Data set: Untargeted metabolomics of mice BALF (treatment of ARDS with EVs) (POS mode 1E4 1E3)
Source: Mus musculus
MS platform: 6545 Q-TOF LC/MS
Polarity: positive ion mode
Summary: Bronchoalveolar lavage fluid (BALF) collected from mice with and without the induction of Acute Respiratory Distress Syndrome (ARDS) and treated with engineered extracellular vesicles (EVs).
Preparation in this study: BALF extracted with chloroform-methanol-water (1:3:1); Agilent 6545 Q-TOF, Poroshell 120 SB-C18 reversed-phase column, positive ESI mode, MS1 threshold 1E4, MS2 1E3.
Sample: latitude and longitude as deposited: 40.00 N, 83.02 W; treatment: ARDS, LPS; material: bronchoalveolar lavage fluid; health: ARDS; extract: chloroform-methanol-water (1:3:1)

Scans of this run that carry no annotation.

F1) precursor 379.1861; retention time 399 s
Peak m/z	Intensity
372.1510	0.035
361.1636	0.104
347.1621	1.000
342.9773	0.042
334.2016	0.034
328.9132	0.039
324.3353	0.033
319.1091	0.034
311.8935	0.040
311.8211	0.041
310.9064	0.042
305.8351	0.035
305.0224	0.037
303.1407	0.240
300.9851	0.044
299.8978	0.052
286.8832	0.082
227.0164	0.035
189.0432	0.112
142.0599	0.037
139.0034	0.034
84.9564	0.081

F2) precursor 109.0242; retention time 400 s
Peak m/z	Intensity
100.9325	0.071
92.0502	0.064
91.0185	0.050
90.9595	0.136
89.0196	0.126
84.9584	0.125
83.9275	0.122
81.0310	0.068
79.0997	0.022
79.0317	0.018
79.0117	0.282
76.9984	1.000
76.9280	0.560
75.0039	0.207
64.9688	0.074
62.9809	0.098
59.0381	0.011
59.0074	0.803
58.9557	0.026
56.9891	0.069
53.0385	0.153

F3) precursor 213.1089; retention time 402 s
Peak m/z	Intensity
213.1082	0.824
196.0250	0.227
195.0960	0.175
185.0624	0.125
184.9758	0.105
182.9349	0.093
177.0318	0.399
169.0369	0.143
166.9678	0.204
164.9770	0.111
163.0108	0.111
162.9471	0.194
162.9337	0.144
162.9102	0.355
152.9989	0.090
148.9537	0.148
147.0197	0.370
134.9414	0.250
133.0027	0.181
132.9623	0.136
109.0239	0.098
84.9587	1.000

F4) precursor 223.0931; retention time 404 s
Peak m/z	Intensity
223.0940	1.000
213.9321	0.036
205.0550	0.092
205.0045	0.103
204.9616	0.065
204.9159	0.035
194.8529	0.040
190.9460	0.236
190.9113	0.072
190.8733	0.048
188.9223	0.023
187.0244	0.060
178.0842	0.025
163.0362	0.020
158.9569	0.018
152.9779	0.090
134.0614	0.039
132.9625	0.042
118.9149	0.016
109.1028	0.034
94.0107	0.035
84.9566	0.042

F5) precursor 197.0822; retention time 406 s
Peak m/z	Intensity
194.2435	0.082
179.0661	0.756
179.0428	0.290
178.9431	0.194
165.1777	0.098
165.0510	1.000
165.0101	0.455
164.9698	0.989
161.0167	0.281
147.0402	0.136
132.8859	0.332

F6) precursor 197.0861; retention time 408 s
Peak m/z	Intensity
194.9885	0.109
188.9151	0.308
180.1751	0.081
179.2299	0.111
179.0955	0.045
179.0674	0.582
179.0294	0.225
178.9495	0.240
173.9966	0.882
165.0515	0.803
164.9852	0.468
164.9644	0.594
160.9796	0.122
152.9795	0.297
147.0571	0.129
147.0371	1.000
146.9599	0.141
136.9296	0.139
132.9021	0.233
58.0651	0.993

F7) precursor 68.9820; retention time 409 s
Peak m/z	Intensity
69.0449	1.000

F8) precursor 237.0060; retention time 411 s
Peak m/z	Intensity
204.9817	1.000
204.9456	0.118
204.8849	0.217
201.1093	0.166
190.9350	0.250
186.8285	0.183
179.0679	0.264
174.9461	0.115
172.9319	0.218
168.9053	0.125
166.9913	0.090
165.0159	0.250
160.9910	0.705
160.8996	0.225
154.9733	0.178
137.0160	0.157
122.9285	0.096
88.9776	0.149
87.0446	0.093
84.9594	0.434
73.0736	0.141
56.9642	0.588

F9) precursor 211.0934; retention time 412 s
Peak m/z	Intensity
211.0939	1.000
193.0835	0.015
192.9686	0.023
192.9326	0.094
185.9230	0.010
179.0277	0.040
178.9973	0.054
178.9566	0.054
178.8806	0.009
176.9426	0.060
166.0847	0.013
153.0471	0.035
90.9320	0.011
84.9561	0.010
80.9433	0.007

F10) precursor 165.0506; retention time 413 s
Peak m/z	Intensity
165.0499	0.177
148.9330	0.016
147.0404	0.028
147.0023	0.022
146.9354	0.036
140.0305	0.034
135.0411	0.014
133.9576	0.022
133.0344	0.149
132.9579	1.000
132.9015	0.026
131.9475	0.017
101.0095	0.101
88.9675	0.058
56.9422	0.036

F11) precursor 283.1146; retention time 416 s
Peak m/z	Intensity
276.8276	0.375
251.8682	0.421
250.9239	0.564
250.9089	0.567
236.9484	0.188
236.8595	0.442
232.9117	0.647
218.9363	1.000
215.9032	0.202
214.9696	0.896
214.9408	0.680
204.9744	0.801
200.9649	0.529
192.8643	0.476
188.9100	0.407
167.0291	0.492
151.0751	0.190
125.0187	0.729
89.0599	0.242
89.0204	0.472
66.0075	0.647
56.9628	0.162

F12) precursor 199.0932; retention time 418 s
Peak m/z	Intensity
199.0919	1.000
167.1530	0.024
167.0093	0.025
166.9868	0.019
166.9565	0.193
163.0362	0.015
163.0145	0.051
152.9002	0.066
150.9600	0.032
140.1379	0.019
139.9630	0.064
134.9808	0.036
122.9641	0.111
121.0855	0.017
121.0635	0.107
120.9569	0.084
106.9701	0.212
93.1155	0.005
93.0668	0.156
84.9571	0.280
57.0019	0.006
56.9633	0.201

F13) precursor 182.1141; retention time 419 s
Peak m/z	Intensity
182.1147	0.355
164.9607	0.407
157.0143	0.350
139.0482	0.429
136.9259	0.421
135.9411	0.410
132.0692	0.051
132.0275	0.686
132.0152	0.314
120.9748	0.022
120.9519	0.183
117.0383	0.262
102.9496	1.000
100.9985	0.094
100.9880	0.319
84.9590	0.326
83.0243	0.345
73.0932	0.034

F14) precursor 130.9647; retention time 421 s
Peak m/z	Intensity
130.9639	0.667
112.9891	0.016
112.9625	0.034
102.9979	0.171
102.9440	0.038
101.0062	0.064
85.0009	0.011
84.9599	1.000
75.9654	0.027

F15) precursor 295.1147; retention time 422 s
Peak m/z	Intensity
295.1131	1.000
258.8531	0.068
249.1105	0.027
248.9080	0.027
244.9205	0.027
233.1094	0.046
230.9591	0.030
230.8959	0.027
226.9575	0.035
216.9934	0.065
212.9431	0.047
207.1005	0.204
189.0839	0.040
184.8627	0.046
182.9332	0.071
169.0119	0.024
163.0809	0.039
162.0319	0.057
156.8909	0.033
152.9504	0.037
146.9336	0.029
84.9595	0.041

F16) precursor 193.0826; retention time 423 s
Peak m/z	Intensity
193.0815	0.400
179.9756	0.094
174.9772	0.051
172.9946	0.135
164.0816	0.084
160.9852	0.529
160.9362	0.073
148.0446	0.063
147.9181	0.223
133.1663	0.082
131.0100	0.196
118.0124	0.179
116.9762	0.025
112.9675	0.134
104.9935	0.154
100.9207	0.056
88.9811	0.186
84.9579	1.000
82.9529	0.038
76.9284	0.158
59.0458	0.423
59.0099	0.053

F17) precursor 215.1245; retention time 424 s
Peak m/z	Intensity
215.1262	1.000
213.0993	0.066
203.9493	0.057
196.9949	0.076
196.8907	0.050
183.1147	0.084
182.9615	0.081
164.9568	0.091
158.9299	0.052
157.9821	0.090
153.9107	0.222
150.9303	0.071
144.0308	0.066
140.9165	0.089
138.9111	0.160
136.9305	0.602
120.9519	0.045
111.0803	0.105
96.9239	0.054
84.9597	0.063
68.9781	0.073
56.9635	0.174

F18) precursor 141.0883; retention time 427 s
Peak m/z	Intensity
141.0881	1.000
124.9438	0.015
123.0247	0.009
123.0037	0.070
121.0419	0.052
116.0195	0.027
111.0265	0.050
109.0240	0.057
108.9534	0.142
106.9558	0.017
88.9516	0.025
82.9420	0.069

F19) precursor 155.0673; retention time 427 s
Peak m/z	Intensity
136.9761	0.048
124.9646	0.082
123.0021	0.251
122.9501	0.035
122.9280	0.068
119.0106	0.114
118.9209	0.052
117.0241	0.040
106.9610	0.070
102.9964	0.041
95.0458	0.024
95.0081	1.000
92.9922	0.119
90.9779	0.113
90.9507	0.036
90.9031	0.204
84.9574	0.029
81.0684	0.029
76.9968	0.061
75.0010	0.135
64.9980	0.050
58.9515	0.032

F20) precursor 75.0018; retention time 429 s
Peak m/z	Intensity
75.0010	1.000
66.4743	0.586

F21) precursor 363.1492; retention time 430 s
Peak m/z	Intensity
331.1335	0.863
327.8757	0.079
322.2842	0.087
317.1081	0.088
312.3308	0.156
285.0640	0.143
278.0981	0.105
277.0952	1.000
264.9256	0.118
263.0581	0.126
262.9040	0.171
262.8395	0.081
249.9030	0.083
233.0686	0.583
231.0548	0.125
215.0209	0.099
205.0874	0.085
190.9105	0.168
189.0423	0.312
167.0681	0.104
145.0174	0.271
58.0648	0.188

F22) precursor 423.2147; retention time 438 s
Peak m/z	Intensity
423.2171	1.000
398.7554	0.023
391.1921	0.532
390.8306	0.023
387.8500	0.037
347.1613	0.094
342.8538	0.024
341.7635	0.034
341.3231	0.088
335.8225	0.026
332.8143	0.033
330.3092	0.048
319.1106	0.028
297.9426	0.080
277.0915	0.053
265.0894	0.038
239.0833	0.030
220.8634	0.024
199.0922	0.026
193.0790	0.045
143.1197	0.042
129.0999	0.031

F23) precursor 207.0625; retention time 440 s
Peak m/z	Intensity
207.0599	1.000
191.0351	0.162
175.0036	0.434
170.9833	0.966
161.0897	0.229
160.9356	0.870
156.9800	0.447
144.9533	0.118
144.9251	0.374
132.9048	0.526
130.9998	0.545
129.8804	0.038
126.9429	0.433
98.9490	0.860
95.0063	0.259
84.9595	0.828
81.9590	0.385

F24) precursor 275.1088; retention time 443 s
Peak m/z	Intensity
273.0895	0.327
256.8788	0.217
243.1207	0.661
242.9458	0.265
230.1659	0.420
230.1418	0.334
227.0832	0.309
225.9377	0.258
224.9120	1.000
224.8907	0.508
221.1128	0.218
214.9131	0.363
210.9053	0.187
206.0646	0.188
192.8649	0.203
188.9253	0.341
167.0393	0.271
165.0180	0.250
140.9128	0.392
127.0050	0.255
84.9607	0.349
58.0643	0.290

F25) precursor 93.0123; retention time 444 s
Peak m/z	Intensity
93.0127	1.000
90.9959	0.117
84.9571	0.076
75.0430	0.005
75.0004	0.189
65.0942	0.008
61.0279	0.014
60.9870	0.018
60.9483	0.028

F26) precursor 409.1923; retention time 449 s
Peak m/z	Intensity
391.1909	0.167
377.1761	1.000
372.8543	0.094
365.1461	0.125
361.1461	0.292
345.1492	0.398
331.1409	0.091
321.1186	0.109
314.3810	0.071
277.0962	0.214
273.1317	0.100
261.1218	0.073
259.0815	0.153
233.0688	0.297
229.1009	0.093
199.0550	0.114
189.0414	0.141
186.0883	0.169
156.0749	0.110
155.0653	0.147
111.0401	0.122
83.0074	0.072

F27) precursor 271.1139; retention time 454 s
Peak m/z	Intensity
253.0641	0.176
252.9048	0.660
252.8682	0.180
238.9324	0.287
234.9528	0.097
234.9155	0.108
224.9096	1.000
210.9221	0.112
208.9095	0.242
207.0609	0.118
206.9089	0.324
198.8993	0.357
197.0764	0.614
188.8975	0.150
184.9370	0.423
178.9460	0.246
167.0288	0.308
144.9911	0.230
125.0184	0.166
124.9896	0.122
84.9594	0.607
58.0652	0.755

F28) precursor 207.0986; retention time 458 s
Peak m/z	Intensity
207.0970	1.000
189.0086	0.146
188.9758	0.129
178.9568	0.196
174.9894	0.423
158.9321	0.103
156.9696	0.891
156.9567	0.875
156.9292	0.301
155.9302	0.089
149.0199	0.225
147.0448	0.186
146.0231	0.146
142.9815	0.183
142.9325	0.332
136.0541	0.367
134.9404	0.095
133.0097	0.217
128.9867	0.411
84.9583	0.996
76.9283	0.097
56.9627	0.143

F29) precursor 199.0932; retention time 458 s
Peak m/z	Intensity
199.0938	0.409
181.0631	0.411
180.9705	0.438
168.9777	0.219
167.0469	0.294
166.9917	0.443
166.9573	0.697
163.0146	0.228
153.0342	0.375
152.9043	0.262
151.0000	0.408
150.9627	0.652
148.9599	0.279
136.9830	0.163
134.9366	0.158
130.9960	0.372
120.9518	0.928
109.0658	0.299
105.0669	0.266
88.9489	0.235
86.0172	0.283
84.9598	1.000

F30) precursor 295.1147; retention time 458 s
Peak m/z	Intensity
295.1131	1.000
277.8866	0.043
263.9113	0.039
259.0819	0.062
258.9470	0.028
249.1133	0.045
249.0640	0.085
248.9108	0.058
244.9697	0.069
244.8675	0.028
237.1047	0.029
230.9960	0.040
230.9536	0.135
212.9369	0.054
207.0985	0.031
197.0382	0.054
183.1211	0.036
161.0930	0.049
159.0204	0.089
120.0763	0.035
114.9715	0.033
111.0032	0.081

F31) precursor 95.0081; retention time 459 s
Peak m/z	Intensity
95.0080	1.000
93.0188	0.009
92.9922	0.201
76.9964	0.087
67.0295	0.081

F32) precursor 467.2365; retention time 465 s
Peak m/z	Intensity
467.2355	1.000
458.2417	0.056
449.1894	0.028
435.2111	0.364
430.8763	0.033
419.7845	0.039
416.9001	0.026
393.0933	0.036
391.1938	0.237
382.8228	0.038
366.8267	0.032
349.1898	0.032
347.1299	0.026
307.1033	0.044
289.0373	0.036
242.9026	0.029
198.0832	0.029
181.1351	0.056
155.0611	0.054
137.0571	0.077
129.1048	0.064
127.0352	0.041

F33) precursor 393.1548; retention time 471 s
Peak m/z	Intensity
393.1585	1.000
391.1562	0.125
375.1581	0.181
375.0942	0.102
361.1845	0.180
347.8181	0.105
347.1660	0.389
347.1247	0.075
342.9308	0.094
333.3674	0.124
328.9069	0.077
305.1292	0.122
302.8789	0.196
273.0930	0.136
272.1136	0.089
268.8833	0.072
264.1940	0.101
244.8081	0.108
233.0757	0.076
153.0226	0.091
151.0211	0.092
85.0267	0.085

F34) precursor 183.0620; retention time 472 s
Peak m/z	Intensity
151.0328	0.100
150.9899	0.099
150.9555	0.047
150.9418	0.168
147.0377	0.098
146.9600	0.022
136.9295	0.173
133.0244	1.000
133.0036	0.146
124.9631	0.079
109.9632	0.092
108.9722	0.025
108.9621	0.043
103.0113	0.179
102.9463	0.085
87.0202	0.049
56.9653	0.021

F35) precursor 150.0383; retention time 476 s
Peak m/z	Intensity
150.0378	0.748
133.0217	0.019
132.0293	0.233
120.9488	0.038
119.9860	0.166
118.9781	0.042
117.9883	1.000
117.9724	0.257
117.0136	0.016
116.9865	0.505
104.9611	0.054
87.9569	0.055
85.9624	0.175
84.9596	0.355

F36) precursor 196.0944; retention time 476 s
Peak m/z	Intensity
196.0931	1.000
178.2020	0.014
178.0494	0.061
172.9032	0.020
164.0529	0.191
163.9780	0.059
133.0818	0.029
132.0096	0.006
131.9504	0.160
110.1242	0.008
110.1017	0.062
98.9932	0.022
58.0844	0.013
58.0653	0.097

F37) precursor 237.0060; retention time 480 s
Peak m/z	Intensity
222.9836	0.293
218.9357	0.052
204.9772	0.873
204.9553	0.212
195.0991	0.287
192.9913	0.025
192.9364	0.493
190.9438	0.293
172.9378	0.805
161.1512	0.026
161.0412	0.021
160.9929	1.000
154.9715	0.196
149.0203	0.291
134.9428	0.093
132.9905	0.234
130.8878	0.245
127.0375	0.112
86.9737	0.493
84.9574	0.383
56.9645	0.247
55.0520	0.472

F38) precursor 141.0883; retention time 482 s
Peak m/z	Intensity
126.1244	0.074
124.9695	0.078
122.9474	0.030
122.9152	0.182
109.0225	0.487
108.9948	0.038
108.9734	0.329
108.9517	0.112
104.9935	0.146
95.0846	0.124
95.0072	0.350
90.9254	0.011
90.8992	0.078
84.9623	0.030
79.0133	1.000
76.9754	0.014
76.9277	0.298
75.0009	0.089
67.0544	0.048

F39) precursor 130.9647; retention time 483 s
Peak m/z	Intensity
130.9642	0.757
102.9959	0.128
87.0661	0.015
87.0189	0.068
86.9989	0.010
86.9724	0.115
85.0938	0.013
85.0810	0.014
85.0522	0.027
84.9585	1.000

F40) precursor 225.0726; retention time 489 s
Peak m/z	Intensity
225.0725	1.000
207.0941	0.058
207.0610	0.091
207.0088	0.043
206.9843	0.152
206.8838	0.014
200.9322	0.038
193.9043	0.042
193.0793	0.046
193.0442	0.173
192.9673	0.016
192.9370	0.220
129.0005	0.029

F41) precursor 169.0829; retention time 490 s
Peak m/z	Intensity
151.0340	0.076
138.9816	0.059
137.0186	0.114
136.9309	0.426
133.0246	0.699
133.0032	0.059
125.0573	0.070
124.9670	0.070
124.1124	0.245
119.0086	1.000
118.9186	0.227
111.0814	0.162
108.9743	0.076
106.9654	0.061
103.0132	0.100
101.9406	0.180
94.9578	0.126
90.9894	0.113
88.9987	0.404
83.9741	0.088
80.9905	0.098
70.9826	0.070

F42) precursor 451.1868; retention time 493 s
Peak m/z	Intensity
433.1653	0.059
426.7812	0.075
420.0041	0.054
419.8914	0.090
419.1873	0.308
414.8632	0.071
388.2197	0.089
380.8159	0.060
375.1639	0.126
374.1617	0.056
368.9002	0.061
365.1465	1.000
335.8342	0.110
321.1181	0.108
317.1521	0.098
307.1147	0.059
305.1202	0.061
303.1074	0.081
277.0952	0.338
233.0666	0.225
215.0577	0.059
189.0399	0.081

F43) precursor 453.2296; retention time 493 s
Peak m/z	Intensity
453.2276	1.000
435.2163	0.087
435.1804	0.038
405.2041	0.128
391.1960	0.050
388.9748	0.040
381.0667	0.046
331.1696	0.108
303.1410	0.096
301.1615	0.039
287.1434	0.036
273.1300	0.034
271.1515	0.082
257.1357	0.049
243.1198	0.085
227.1253	0.037
215.0863	0.037
214.1159	0.111
200.1003	0.076
186.0851	0.053
110.0683	0.035
68.0215	0.078

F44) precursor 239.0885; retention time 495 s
Peak m/z	Intensity
239.0895	1.000
216.1627	0.026
206.8788	0.036
189.0072	0.026
188.9424	0.012
178.9272	0.025
178.9042	0.153
161.9112	0.056
160.9398	0.049
142.9770	0.033
124.1523	0.011
124.1182	0.190
85.0970	0.015
84.9596	0.082

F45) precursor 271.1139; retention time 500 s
Peak m/z	Intensity
271.1156	0.278
252.9433	0.551
252.9029	0.361
234.9648	0.258
234.9279	0.326
225.0611	0.272
224.9118	0.276
220.9607	0.604
220.9270	1.000
213.1069	0.391
208.9515	0.734
206.9546	0.347
206.8995	0.713
192.9080	0.176
169.0411	0.277
162.8900	0.393
160.9365	0.307
133.0961	0.423
111.0068	0.273
83.0075	0.288
81.0293	0.255
69.0673	0.166

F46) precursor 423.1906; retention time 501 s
Peak m/z	Intensity
405.1715	1.000
377.1772	0.031
376.7529	0.041
371.7486	0.071
364.4352	0.027
359.1850	0.033
359.1700	0.042
356.8377	0.029
355.8637	0.044
346.1809	0.033
345.1518	0.025
331.1345	0.030
287.1080	0.030
227.0847	0.023
216.0953	0.033
199.0547	0.034
186.0869	0.043
183.0603	0.030
170.0869	0.037
152.1157	0.057
84.0163	0.056
72.0807	0.024

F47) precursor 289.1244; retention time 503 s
Peak m/z	Intensity
289.1244	1.000
261.0953	0.073
261.0379	0.015
257.0649	0.021
256.9894	0.018
252.9033	0.049
239.8870	0.014
228.9301	0.013
224.9113	0.008
217.1025	0.107
215.0555	0.020
206.9038	0.011
199.0951	0.039
198.0333	0.006
196.9398	0.019
193.1005	0.026
182.9243	0.023
121.0971	0.013
57.0677	0.018

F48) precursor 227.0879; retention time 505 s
Peak m/z	Intensity
227.0877	0.068
217.8634	0.473
208.9125	0.282
198.9107	0.334
195.1163	0.108
195.1011	0.418
194.9359	0.419
177.0350	0.129
176.9804	0.085
176.9489	0.258
164.9578	0.133
161.0331	0.139
148.9555	0.161
137.0274	0.098
134.9446	0.174
130.9869	0.206
123.0770	0.150
100.1089	0.077
95.0438	0.153
84.9581	1.000
83.0846	0.154
59.0457	0.387

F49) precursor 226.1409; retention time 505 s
Peak m/z	Intensity
208.8989	0.047
194.1691	0.018
194.1145	1.000
189.9671	0.062
182.1630	0.032
182.0675	0.165
176.9636	0.040
176.9431	0.037
176.9049	0.054
176.0338	0.092
172.9534	0.013
168.9691	0.057
162.9034	0.053
161.9355	0.070
150.9491	0.041
150.0141	0.047
135.1625	0.017
132.9900	0.039
109.1004	0.121
84.9571	0.033

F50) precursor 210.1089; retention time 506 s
Peak m/z	Intensity
210.1065	1.000
192.1387	0.082
178.9092	0.080
165.0841	0.078
163.9483	0.084
160.1031	0.013
160.0856	0.008
160.0352	0.276
137.0844	0.023
137.0463	0.242
123.1093	0.045
123.0896	0.301
58.0626	0.206

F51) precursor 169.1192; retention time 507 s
Peak m/z	Intensity
169.1205	0.043
151.0248	0.100
142.9354	0.072
137.0226	0.070
136.9723	0.108
136.9302	0.375
133.0219	0.418
132.9817	0.034
122.9509	0.039
119.0084	1.000
118.9213	0.225
109.0621	0.065
108.9700	0.105
103.0108	0.168
95.0873	0.167
95.0078	0.129
93.0701	0.272
90.9467	0.141
88.9990	0.337
76.9294	0.050
63.9581	0.040
63.9433	0.146

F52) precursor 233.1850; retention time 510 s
Peak m/z	Intensity
233.1835	0.723
215.9422	0.555
215.0990	0.274
214.9309	0.307
208.0623	0.561
184.9461	0.097
181.0146	0.185
171.0218	0.504
161.9305	0.301
158.9711	0.428
136.9319	1.000
132.0510	0.524
123.0053	0.210
118.9424	0.036
118.9217	0.304
82.9469	0.107
74.9304	0.122

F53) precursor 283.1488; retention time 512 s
Peak m/z	Intensity
283.1509	1.000
246.8897	0.134
232.9489	0.107
230.9617	0.178
218.9367	0.109
207.0617	0.149
204.9047	0.118
196.9752	0.078
195.1367	0.345
193.0357	0.117
191.9406	0.080
191.0410	0.114
190.9626	0.100
170.0255	0.123
167.0705	0.082
165.0879	0.138
140.9619	0.098
136.9299	0.147
136.0509	0.070
121.0640	0.070
108.9697	0.122
87.9813	0.134

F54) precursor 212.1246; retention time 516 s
Peak m/z	Intensity
212.1255	1.000
194.9635	0.078
194.1007	0.007
194.0440	0.161
188.8912	0.080
180.9501	0.106
179.9011	0.006
178.9504	0.020
176.0298	0.038
152.0648	0.130
111.0096	0.069
84.9617	0.027

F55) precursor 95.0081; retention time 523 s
Peak m/z	Intensity
95.0073	1.000
92.9900	0.144
84.9753	0.027
84.9570	0.136
77.0409	0.110
76.9960	0.038

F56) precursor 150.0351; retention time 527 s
Peak m/z	Intensity
150.0361	1.000
134.0539	0.090
133.9577	0.073
133.0251	0.164
132.9491	0.071
132.0282	0.505
122.0166	0.057
120.0777	0.141
120.0175	0.021
119.9877	0.424
118.0130	0.348
117.9876	0.883
117.9711	0.383
116.9837	0.493
111.0579	0.023
104.9645	0.180
103.9553	0.105
88.0013	0.108
85.9630	0.394
85.9427	0.058
84.9594	0.378
58.9601	0.022

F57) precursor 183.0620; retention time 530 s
Peak m/z	Intensity
165.0917	0.109
164.9620	0.109
152.8662	0.106
151.9156	0.107
147.0377	0.160
138.9935	0.085
136.9300	0.272
133.0239	1.000
132.9013	0.136
128.9689	0.079
124.9639	0.304
121.0220	0.144
119.0085	0.136
118.9203	0.290
117.0299	0.317
116.9346	0.110
103.0119	0.491
100.9682	0.123
90.9842	0.078
69.0672	0.102
56.0302	0.091
55.0175	0.159

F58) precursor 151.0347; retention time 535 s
Peak m/z	Intensity
151.0325	0.093
133.0231	0.313
132.9536	0.074
132.8998	0.042
119.0114	0.314
118.9319	0.084
104.9941	0.019
103.0143	1.000
100.9296	0.038
90.9765	0.023
89.8945	0.014
88.9986	0.377
86.9614	0.063
85.9602	0.053
73.0035	0.020
70.9763	0.024
59.0088	0.093

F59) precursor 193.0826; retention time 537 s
Peak m/z	Intensity
193.0803	0.421
178.1134	0.393
161.0169	0.244
160.9871	0.100
157.0169	0.470
156.9618	0.260
155.0022	0.137
148.9569	0.221
142.9462	0.401
131.0851	0.099
131.0072	1.000
130.9470	0.472
128.9566	0.218
122.9748	0.481
114.9715	0.193
107.0496	0.217
103.0130	0.546
84.9583	0.942
79.0160	0.218
68.9811	0.179
62.9892	0.140
56.9416	0.250

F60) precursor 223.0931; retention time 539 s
Peak m/z	Intensity
223.0947	0.656
207.0299	0.164
204.9809	0.295
194.9304	0.201
191.0397	0.154
190.9443	0.288
184.9241	0.185
177.9026	0.170
177.0213	0.071
176.1029	0.090
175.0042	0.145
172.9326	1.000
161.0765	0.158
160.9602	0.217
149.0198	0.194
148.9530	0.157
148.9269	0.138
147.0842	0.058
136.0483	0.162
127.9529	0.131
84.9566	0.093
55.0202	0.354

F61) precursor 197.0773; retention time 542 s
Peak m/z	Intensity
179.0998	0.444
179.0677	0.084
179.0512	0.304
178.9757	0.550
168.9892	0.192
161.0632	0.024
161.0179	0.290
149.1576	0.124
148.9640	0.224
147.1412	0.022
147.0388	1.000
146.9321	0.097
141.9201	0.474
135.0130	0.013
134.9610	0.499
133.0250	0.128
132.8981	0.704
130.9472	0.304
119.0079	0.079
84.9589	0.165
81.9809	0.027
81.9513	0.443

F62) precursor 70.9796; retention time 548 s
Peak m/z	Intensity
70.9796	1.000
56.9649	0.076

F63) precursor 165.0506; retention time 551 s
Peak m/z	Intensity
147.0369	0.142
146.9543	0.070
138.9645	0.052
128.9375	0.051
119.0039	0.077
118.9554	0.112
117.0279	0.275
116.9144	0.127
103.0134	0.272
102.9469	0.068
101.9307	0.076
101.0070	0.346
100.9313	1.000
88.9671	0.778
86.9526	0.677
84.9595	0.080
75.0009	0.185
74.9528	0.100
73.0015	0.174
68.9814	0.424
57.0157	0.061
56.9424	0.646
